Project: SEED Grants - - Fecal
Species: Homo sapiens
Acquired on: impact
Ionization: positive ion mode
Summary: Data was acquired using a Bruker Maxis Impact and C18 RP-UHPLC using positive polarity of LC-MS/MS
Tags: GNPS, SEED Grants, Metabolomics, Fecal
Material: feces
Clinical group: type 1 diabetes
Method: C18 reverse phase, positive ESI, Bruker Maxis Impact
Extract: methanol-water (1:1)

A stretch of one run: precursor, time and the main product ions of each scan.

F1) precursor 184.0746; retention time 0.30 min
strong (>30%): 113.0094 131.0204 149.0308
medium (5-30%): 91.0562 114.0109 123.0051 132.0208 133.0184 136.0256 150.0321 151.0293 154.0367 172.0463
weak (<5%): 82.0150 98.9919 109.0560 115.0082 118.0378 123.0941 155.0348 156.0340 177.0239

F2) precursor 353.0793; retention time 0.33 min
strong (>30%): 215.0410 233.0507
medium (5-30%): 133.0356 151.0464 187.0456 199.0467 203.0389 216.0428 217.0383 219.0384 234.0551 235.0509 251.0622 252.0652
weak (<5%): 134.0388 135.0315 148.0601 153.0439 188.0450 189.0423 221.0395 253.0598

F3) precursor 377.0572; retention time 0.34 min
strong (>30%): 259.0307 277.0410
medium (5-30%): 131.0199 149.0306 159.0150 177.0253 195.0357 213.0257 215.0399 231.0354 233.0498 241.0197 242.0221 260.0329 261.0284 278.0433 279.0394
weak (<5%): 178.0270 179.0174 197.0306 223.0094 232.0368

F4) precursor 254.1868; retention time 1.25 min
strong (>30%): 234.9525
medium (5-30%): 95.0613 112.0881 145.0183 163.0288 181.0379 198.9312 216.9417 235.9525 236.9508
weak (<5%): 83.0612 84.0828 84.9620 127.0081 158.9281 164.0693 174.9885 194.9484 197.0098 215.0245 217.9453 230.9319

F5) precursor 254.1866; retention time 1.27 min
strong (>30%): 234.9525
medium (5-30%): 95.0615 112.0865 145.0198 163.0297 181.0392 192.0638 198.9303 216.9411 235.9504 236.9502
weak (<5%): 127.0043 149.1105 156.9768 174.9852 176.9424 197.0128 236.1783 239.9387 248.9406

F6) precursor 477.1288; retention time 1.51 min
strong (>30%): 203.0233 221.0340 331.0710
medium (5-30%): 185.0129 222.0376 239.0441 332.0733 349.0815
weak (<5%): 156.9821 174.9909 186.0169 193.0026 204.0276 303.0385 350.0836

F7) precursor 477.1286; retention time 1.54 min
strong (>30%): 203.0235 221.0339 331.0711
medium (5-30%): 185.0127 222.0374 239.0443 332.0755 349.0814
weak (<5%): 156.9820 174.9926 193.0028 204.0281 223.0367 303.0398 350.0830

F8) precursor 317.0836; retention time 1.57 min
strong (>30%): 105.0348 149.0608 169.0474
medium (5-30%): 133.0082 150.0646 151.0203 161.0400 179.0513 203.0220 205.0572 207.0823 221.0332
weak (<5%): 133.0346 147.0600 151.0454 174.9922 179.0790 187.0436 191.0497 191.0857 193.0013 205.0304

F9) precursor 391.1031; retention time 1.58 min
strong (>30%): 203.0239 221.0337
medium (5-30%): 174.9924 185.0127 193.0028 222.0363 239.0458 263.0545 331.0687 349.0798
weak (<5%): 156.9810 177.0437 191.0290 204.0282 244.0566 245.0470 313.0540

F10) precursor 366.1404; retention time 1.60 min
strong (>30%): 203.0223 221.0321 223.0985 239.0452 263.0583 366.1408
medium (5-30%): 136.0760 178.0903 185.0130 186.0192 222.0340 234.0955 270.9545 271.9520

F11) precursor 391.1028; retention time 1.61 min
strong (>30%): 203.0236 221.0339
medium (5-30%): 185.0133 193.0025 222.0366 239.0468 263.0560 331.0730
weak (<5%): 84.0835 103.0091 128.9878 156.9801 174.9938 177.0446 191.0293 204.0257 215.0250 223.0366 243.0606 245.0469 332.0744 349.0823

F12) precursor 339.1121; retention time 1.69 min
strong (>30%): 337.1055
medium (5-30%): 105.0340 191.0292 203.0215 215.0293 221.0334
weak (<5%): 101.0237 128.9898 163.0719 174.9954 181.0103 193.0063 209.0436 239.0461 257.0634 260.9186 295.9160 296.9110 308.9062 311.0710 337.2010 339.1120

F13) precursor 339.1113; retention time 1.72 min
strong (>30%): 337.1061
medium (5-30%): 105.0345 163.0750 174.9951 191.0296 203.0237 221.0333 239.0453 308.9114
weak (<5%): 110.9775 128.9875 133.0209 146.0958 160.9902 193.0027 215.0212 258.9647 269.9174 285.0573 295.9163 296.9226 339.1155

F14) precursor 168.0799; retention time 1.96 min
strong (>30%): 84.9609
medium (5-30%): 102.9721 105.0457 168.0807
weak (<5%): 120.9808

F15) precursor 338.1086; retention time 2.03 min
strong (>30%): 294.9197 312.9310 338.1082
medium (5-30%): 185.0148 197.0141 203.0246 209.0851 221.0365 234.1234 276.9079 279.0975 290.8995 294.1831 308.9107 314.9248

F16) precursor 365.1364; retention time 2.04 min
strong (>30%): 365.1374
medium (5-30%): 120.0815 223.0674 243.1016 265.0747 283.0854 301.0907
weak (<5%): 216.1215 285.0883 290.9007 322.9825 363.1629

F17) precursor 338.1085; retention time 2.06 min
strong (>30%): 294.9187 312.9273 338.1093
medium (5-30%): 105.0346 158.9974 162.0875 179.0009 185.0490 203.0243 215.0179 234.1221 248.9423 269.9236 276.9085 279.1010 286.9062 290.8972 294.1836 295.9218 296.9145 299.8983 314.9289

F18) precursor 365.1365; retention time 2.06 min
strong (>30%): 365.1368
medium (5-30%): 120.0807 167.0677 203.0320 205.0533 223.0636 243.0986 248.9386 265.0724 283.0854
weak (<5%): 337.2082

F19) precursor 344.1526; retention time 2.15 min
strong (>30%): 105.0351 163.0765
medium (5-30%): 123.0471 135.0457 141.1032 145.0670 147.0443 148.0522 149.0594 153.0566 154.0623 161.0621 163.0448 164.0791 173.0572 185.0814 241.0757 265.0764 283.0846 297.1127 327.1227 344.1555

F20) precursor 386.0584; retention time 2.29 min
strong (>30%): 223.0659 265.0748 283.0857
medium (5-30%): 205.0555 241.0738 247.0656 266.0808 284.0879 301.0975 363.0427
weak (<5%): 84.0836 149.0979 158.0957 221.0845 224.0676 229.0739 302.0963 336.9153 345.0292 364.0479 364.9083 381.0534

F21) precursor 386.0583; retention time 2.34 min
strong (>30%): 265.0746 283.0864
medium (5-30%): 205.0538 223.0657 241.0758 247.0674 266.0788 284.0879 301.0974 336.9169 363.0434
weak (<5%): 203.0207 215.1405 224.0662 237.0438 239.0959 242.0793 267.0814 271.0923 285.0963 328.8905 381.0533

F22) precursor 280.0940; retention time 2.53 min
strong (>30%): 92.0509 108.0455 124.0875 156.0122 204.0444
medium (5-30%): 93.0537 109.0477 110.0599 122.0716 125.0902 186.0343 205.0470 213.1145 236.9504
weak (<5%): 80.0518 105.0355 107.0627 120.0570 123.0789 157.0148 206.0462 214.1204

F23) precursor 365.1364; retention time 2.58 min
strong (>30%): 363.1599 365.1375
medium (5-30%): 84.0826 105.0342 110.0705 129.1032 136.0745 146.0645 159.0888 182.0824 209.0947 224.0941 243.1001 246.0792 285.1044 305.1598 335.0475 343.1464 347.1691 353.0613
weak (<5%): 216.1063 306.1472

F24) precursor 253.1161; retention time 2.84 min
strong (>30%): 207.1130 234.9516
medium (5-30%): 95.0501 105.0700 121.0780 134.0854 135.0911 136.0789 147.0960 161.1082 163.0891 173.1090 189.1017 189.1375 198.9294 204.0919 209.0923 216.9430 235.9509 236.9484 251.1736 253.1181

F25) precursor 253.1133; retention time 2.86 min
strong (>30%): 207.1143 234.9520
medium (5-30%): 134.0952 135.0945 136.0772 147.0895 152.9756 161.1089 162.0922 163.0884 173.1073 175.0871 181.1000 189.1037 189.1398 198.9322 209.0935 216.9396 235.1083 235.9561 236.0408 236.9508

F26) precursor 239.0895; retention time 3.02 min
strong (>30%): 154.0328 197.0523
medium (5-30%): 105.0336 119.0853 122.0883 124.0751 126.0372 126.0570 164.0726 168.0471 178.0853 182.0292 198.0513 199.0639 215.0225 217.0722 224.0852 225.0467 235.0877 236.9512 237.1606 239.0919

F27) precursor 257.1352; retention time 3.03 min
strong (>30%): 234.9523
medium (5-30%): 93.0603 94.0643 105.0686 125.0501 141.0060 169.0594 197.0188 198.9282 199.0668 201.0430 211.1232 215.0250 215.0597 216.9419 217.0740 222.1860 235.0850 235.9520 236.9475 240.1985 252.9582

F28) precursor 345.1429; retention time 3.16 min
strong (>30%): 204.0636 345.1422
medium (5-30%): 86.0984 105.0349 124.0756 136.0762 163.0760 164.0714 207.0503 220.0258 228.0581 238.0396 256.0480 271.1048 327.1294
weak (<5%): 121.0693 146.0594 199.1806 205.0688 210.0448 215.0266 269.0914

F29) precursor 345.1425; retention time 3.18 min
strong (>30%): 86.0983 105.0350 163.0759 204.0636 345.1431
medium (5-30%): 70.0692 72.0825 84.0840 106.0387 120.0808 146.0601 164.0728 181.0495 185.1664 189.0526 200.0704 207.0525 215.0249 231.1724 239.0378 256.0498 269.0927

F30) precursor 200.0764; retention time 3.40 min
strong (>30%): 174.9851 176.9815 192.0343
medium (5-30%): 105.0338 125.0052 126.0285 138.9647 140.9607 150.0924 156.9733 158.9715 173.0537 174.0233 184.0313 192.9916 194.9922
weak (<5%): 120.9533 130.0657 180.0345

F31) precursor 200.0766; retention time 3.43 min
strong (>30%): 156.9753 158.9705 174.9838 176.9810 194.9920
medium (5-30%): 105.0356 106.9922 120.9534 122.9507 125.0040 136.0748 138.9648 140.9615 150.0925 157.0169 179.0042 192.0344 197.0123

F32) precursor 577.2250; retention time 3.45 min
strong (>30%): 577.2260
medium (5-30%): 276.1191 337.1066 365.1346
weak (<5%): 164.0717 167.0724 168.0701 180.1026 182.0829 229.1542 243.0839 261.1096 265.1405 267.1596 307.1525 338.1123 366.1428 393.1361 445.1928 479.1581 575.2071 575.2703

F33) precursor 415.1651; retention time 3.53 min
strong (>30%): 227.0600 245.0697 263.0810
medium (5-30%): 189.0445 209.0510 246.0720 264.0840 281.0923 415.1640
weak (<5%): 107.0506 124.0762 136.0757 171.0327 180.1029 220.1347 228.0646 265.0879 272.1352 282.1035 293.1493 412.3207 413.2146

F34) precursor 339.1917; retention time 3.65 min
strong (>30%): 136.0769 164.0713 337.1049
medium (5-30%): 124.0767 165.0753 180.1035 182.0822
weak (<5%): 105.0347 126.0935 137.0780 138.0919 337.1628 337.1986

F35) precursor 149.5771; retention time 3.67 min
strong (>30%): 95.0500 105.0361
medium (5-30%): 77.0400 106.0392
weak (<5%): 78.0451

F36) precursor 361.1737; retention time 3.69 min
strong (>30%): 204.0641 361.1735
medium (5-30%): 105.0351 124.0754 137.0605 148.0751 163.0773 164.0735 180.1031 205.0707 220.1314 329.1514
weak (<5%): 105.0707 160.1113 165.0773 197.0129 206.0419 215.0224 231.0905 243.1077 256.0505 275.0842

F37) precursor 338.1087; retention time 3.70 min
strong (>30%): 136.0760 164.0716
medium (5-30%): 165.0756 182.0825 197.0131 215.0231
weak (<5%): 126.0920 137.0800 179.0027 183.0850 267.0581 285.0681 338.1060

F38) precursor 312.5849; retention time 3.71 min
strong (>30%): 105.0349 149.0603
medium (5-30%): 150.0651 181.0501
weak (<5%): 77.0406 84.0834 93.0716 95.0495 109.1029 120.0806 124.0749 131.0528 153.0540 172.9440 175.0740 197.0105 212.9842 215.0240 256.0507

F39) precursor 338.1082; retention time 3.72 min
strong (>30%): 136.0767 164.0716
medium (5-30%): 124.0770 126.0917 165.0748 179.0034 180.1021 182.0815 197.0143 215.0233 338.1102
weak (<5%): 105.0332 130.0672 137.0784 138.0896 265.0365 267.0538 285.0638 294.9192 303.0517 312.9307 321.0555

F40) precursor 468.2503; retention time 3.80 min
strong (>30%): 344.1736
medium (5-30%): 285.1601 343.1664 345.1776 468.2488
weak (<5%): 156.0770 271.1441 286.1636 346.1798 466.2906

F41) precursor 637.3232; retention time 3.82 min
strong (>30%): 343.1664 344.1733 637.3236
medium (5-30%): 345.1765 469.2570 470.2617 512.2397 633.8412 634.3436
weak (<5%): 333.0640 346.1792 468.2484 513.2408

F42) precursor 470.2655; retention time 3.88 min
strong (>30%): 345.1815 470.2658
medium (5-30%): 110.0724 126.0916 156.0778 166.0871 180.1026 285.1603 344.1742 346.1847 468.3075
weak (<5%): 83.0875 152.0723 157.0808 178.0869 272.1522 286.1667 303.1708 343.1671 347.1865

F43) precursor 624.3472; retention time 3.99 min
strong (>30%): 466.2346 622.0294
medium (5-30%): 467.2400 468.2475 540.0061 591.3187
weak (<5%): 343.1658 344.1729 469.2524 477.9905 558.0166 592.3218

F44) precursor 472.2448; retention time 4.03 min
strong (>30%): 180.1029
medium (5-30%): 124.0767 168.0664 181.1056 303.1709 347.1613 469.3077
weak (<5%): 156.0785 304.1738 348.1636 399.1259 470.3171

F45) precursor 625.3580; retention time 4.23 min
strong (>30%): 622.0287
medium (5-30%): 466.2343 468.2484 540.0059 593.3330 623.0321
weak (<5%): 344.1746 373.1762 374.1802 393.9693 467.2384 469.2537 475.9933 477.9893 499.2681 558.0167 591.3169

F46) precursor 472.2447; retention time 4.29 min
strong (>30%): 287.1400 345.1450 347.1612 472.2449
medium (5-30%): 126.0919 179.1191 180.1020 269.1263 288.1398 302.1420 327.1381 328.1510 329.1498 330.1364 346.1493 348.1614 412.2243 413.2261
weak (<5%): 83.0872 301.1559 469.2042 469.3622

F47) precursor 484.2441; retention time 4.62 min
strong (>30%): 359.1611
medium (5-30%): 345.1461 360.1654 464.3164 482.3256
weak (<5%): 346.1484 361.1674 430.3318 465.3191 484.2450

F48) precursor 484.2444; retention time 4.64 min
strong (>30%): 359.1610
medium (5-30%): 345.1447 360.1642 464.3157 465.3186 482.3260
weak (<5%): 271.2055 285.1246 346.1484 361.1677 484.2458

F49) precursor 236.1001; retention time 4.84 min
strong (>30%): 171.0346 189.0433 209.0506 227.0594
medium (5-30%): 97.1030 105.0360 131.0058 148.0758 149.0089 153.0236 157.0158 167.0274 175.0274 178.1232 183.0340 193.0395 201.0446 207.0517 216.9422 217.0787 229.0729 231.0571

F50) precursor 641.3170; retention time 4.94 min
strong (>30%): 301.1552 429.1660 516.2347 517.2364
medium (5-30%): 302.1590 303.1340 303.1676 329.1514 413.1700 430.1701 431.1825 432.1865 518.2375
weak (<5%): 180.1040 223.1061 257.1296 289.1523 328.1427 337.1045 371.1620 401.1709 639.3022

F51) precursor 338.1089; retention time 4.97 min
strong (>30%): 294.9210 338.1093
medium (5-30%): 95.0890 145.1018 197.0139 244.0470 246.1470 276.9074 295.1205 301.1542 312.9290 336.1863 336.2542

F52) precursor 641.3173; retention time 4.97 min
strong (>30%): 301.1553 429.1667 431.1822 516.2343 517.2371
medium (5-30%): 302.1585 303.1365 329.1501 413.1713 430.1692 432.1844
weak (<5%): 142.9396 223.1096 224.0925 257.1272 289.1564 328.1397 371.1626 401.1699 518.2443 639.2952 641.3188

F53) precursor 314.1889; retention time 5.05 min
strong (>30%): 105.0348 149.0606
medium (5-30%): 133.1017 150.0640 224.1501
weak (<5%): 93.0706 95.0873 106.0413 107.0860 109.1021 119.0883 121.1039 135.1181 141.1286 145.1032 147.1179 175.1490 189.1605 217.1171 226.1250 233.1560

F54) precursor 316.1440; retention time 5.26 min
strong (>30%): 149.0605 180.1027
medium (5-30%): 105.0347 124.0753 150.0641 181.1053 222.0441 240.0548 242.0693 258.0661
weak (<5%): 106.0368 120.0825 134.0983 138.0922 162.0929 166.0867 178.0532 196.0640 204.0354 214.0759 219.1411 224.0606

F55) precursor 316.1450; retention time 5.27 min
strong (>30%): 105.0345 149.0606 180.1030
medium (5-30%): 120.0837 124.0780 138.0926 150.0642 181.1045 196.0650 204.0332 222.0432 240.0551 242.0697 258.0640
weak (<5%): 106.0376 121.0896 134.0974 166.0882 206.0492 214.0760 224.0618 314.3448

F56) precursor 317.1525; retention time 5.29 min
strong (>30%): 149.0605 180.1025
medium (5-30%): 105.0345 120.0815 121.0886 124.0765 138.0916 150.0642 181.1057 204.0331 206.0483 222.0450 224.0596 240.0547 242.0710 258.0659
weak (<5%): 80.0511 166.0874 178.0554 196.0641 214.0752 241.0572

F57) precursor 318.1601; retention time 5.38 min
strong (>30%): 180.1028
medium (5-30%): 105.0353 121.0906 124.0765 138.0930 149.0598 150.0631 181.1073 206.0484 222.0438 224.0605 240.0549 242.0709 258.0641
weak (<5%): 106.0386 120.0814 137.0612 178.0529 196.0648 204.0337 214.0747 225.0654

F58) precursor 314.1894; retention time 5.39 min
strong (>30%): 105.0343 149.0606 180.1029
medium (5-30%): 138.0918 150.0648 224.1510 240.0555 242.0701
weak (<5%): 105.0684 109.1003 120.0814 121.0909 124.0752 135.1174 147.1188 196.0663 204.0339 206.0481 215.1452 222.0429 224.0595 258.0660

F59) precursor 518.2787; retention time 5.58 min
strong (>30%): 413.2372 431.2469 447.2420 449.2571 465.2532 467.2674
medium (5-30%): 395.2282 414.2426 429.2298 432.2517 448.2477 450.2617 466.2580 468.2706 495.2629 496.2684 515.3682
weak (<5%): 269.1731 451.2623 515.2910 516.3416 516.3705

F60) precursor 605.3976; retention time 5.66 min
strong (>30%): 355.2638 400.2458 401.2537 409.2508 409.7530 410.2577 418.2563 426.2535 445.2271
medium (5-30%): 309.2583 325.2537 371.2589 373.2741 392.2488 392.7505 400.7489 401.7553 410.7609 418.7577 426.7559 427.2578 447.2422

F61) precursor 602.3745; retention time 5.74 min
strong (>30%): 426.2541 426.7561 445.2280
medium (5-30%): 325.2523 353.2469 371.2582 408.2442 417.2474 417.7534 427.2192 427.2565 446.2309 463.2333
weak (<5%): 147.1177 227.1279 326.2568 365.1372 372.2645 408.7458 447.2397 599.3353 602.3806

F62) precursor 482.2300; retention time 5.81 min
strong (>30%): 299.1398 467.2053 468.2101 482.2293
medium (5-30%): 149.0971 162.1131 189.1257 300.1408 301.1542 343.1311 344.1335 394.1740 407.1812 408.1913 409.1991 422.2082 423.2173 452.1811 469.2054
weak (<5%): 147.1158 348.1763 453.1832

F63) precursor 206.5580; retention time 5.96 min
strong (>30%): 105.0355 179.0033 197.0130
medium (5-30%): 56.9700 77.0399 95.0500 106.0378 117.0015 160.9924
weak (<5%): 163.0254 165.9896 174.9886 180.0024 184.0052 198.0138 199.0462 201.0070 202.0183
